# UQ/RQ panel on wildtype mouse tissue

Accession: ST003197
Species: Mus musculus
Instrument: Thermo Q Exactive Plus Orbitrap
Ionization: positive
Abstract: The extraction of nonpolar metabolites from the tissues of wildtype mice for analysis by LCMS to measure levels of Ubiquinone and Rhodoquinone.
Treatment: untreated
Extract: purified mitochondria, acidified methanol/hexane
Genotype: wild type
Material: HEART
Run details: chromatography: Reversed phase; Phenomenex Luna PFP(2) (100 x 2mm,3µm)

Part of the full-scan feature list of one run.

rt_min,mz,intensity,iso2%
0.50,823.291,9.7e5,26
0.50,658.234,4.4e5,-
0.50,636.223,3.9e5,-
0.50,765.258,3.1e5,-
0.50,629.213,2.3e5,-
0.50,657.234,2.2e5,-
0.50,747.248,2.0e5,-
0.50,882.348,1.5e5,-
0.50,606.194,1.2e5,-
0.50,661.238,4.2e6,18
0.50,899.337,2.8e6,25
0.50,801.309,2.0e6,19
0.50,720.296,8.9e5,-
0.50,696.755,5.5e5,10
0.50,674.244,4.5e5,-
0.50,931.269,4.5e5,36
0.50,667.238,3.3e5,-
0.50,896.333,2.8e5,-
0.50,777.283,2.7e5,-
0.50,841.298,2.4e5,-
0.50,688.270,1.7e5,-
0.50,725.262,8.0e4,-
0.50,737.284,2.3e7,20
0.50,615.227,2.6e6,-
0.50,753.251,1.9e6,26
0.50,815.303,9.9e5,20
0.50,815.816,6.0e5,-
0.50,934.359,2.7e5,-
0.50,816.806,2.3e5,-
0.50,767.223,2.3e5,-
0.50,683.225,2.1e5,-
0.50,737.011,1.6e5,-
0.50,737.558,1.5e5,-
0.50,737.503,1.3e5,-
0.50,810.318,1.3e5,-
0.50,737.066,1.2e5,-
0.50,617.728,1.1e5,-
0.50,682.231,1.1e5,-
0.50,935.848,1.1e5,-
0.50,818.811,8.1e4,-
0.50,639.257,1.9e7,15
0.50,975.383,8.1e6,29
0.50,734.276,2.7e6,-
0.50,771.221,1.1e6,-
0.50,770.223,1.0e6,-
0.50,853.327,7.6e5,-
0.50,607.242,4.1e5,-
0.50,843.282,2.8e5,-
0.50,991.352,2.7e5,-
0.50,958.392,2.7e5,-
0.50,819.314,2.5e5,-
0.50,856.338,2.1e5,-
0.50,926.370,2.1e5,40
0.50,704.244,1.7e5,-
0.50,608.743,1.4e5,-
0.50,807.325,1.3e5,-
0.50,936.375,1.3e5,-
0.50,929.870,1.1e5,-
0.50,639.035,1.1e5,-
0.50,823.786,9.8e4,-
0.50,958.878,9.3e4,-
0.50,877.355,5.8e6,22
0.50,796.327,4.1e5,-
0.50,967.388,3.8e5,-
0.50,972.375,3.6e5,-
0.50,996.404,3.5e5,-
0.50,726.289,3.4e5,-
0.50,973.874,2.1e5,-
0.50,848.340,2.0e5,-
0.50,919.319,1.9e5,-
0.50,877.838,1.9e5,-
0.50,938.376,1.5e5,-
0.50,808.309,1.2e5,-
0.50,729.289,1.1e5,-
0.50,920.335,8.8e4,-
0.50,855.825,8.6e4,-
0.50,921.321,8.1e4,-
0.50,969.382,7.7e4,-
0.51,915.381,1.3e6,-
0.51,743.265,3.0e5,-
0.51,893.370,1.1e5,-
0.51,982.372,1.0e5,-
0.51,715.303,4.9e7,20
0.51,623.213,9.0e5,-
0.51,964.390,7.0e5,38
0.51,742.263,6.1e5,-
0.51,886.360,5.2e5,-
0.51,715.564,3.3e5,-
0.51,715.040,3.3e5,-
0.51,715.098,2.5e5,-
0.51,715.512,2.5e5,-
0.51,980.368,2.5e5,-
0.51,861.817,1.7e5,-
0.51,954.732,1.6e5,-
0.51,768.208,1.2e5,-
0.51,926.867,1.1e5,-
0.51,715.642,1.1e5,-
0.51,953.401,2.4e7,28
0.51,953.902,5.0e6,13
0.51,834.352,3.8e6,-
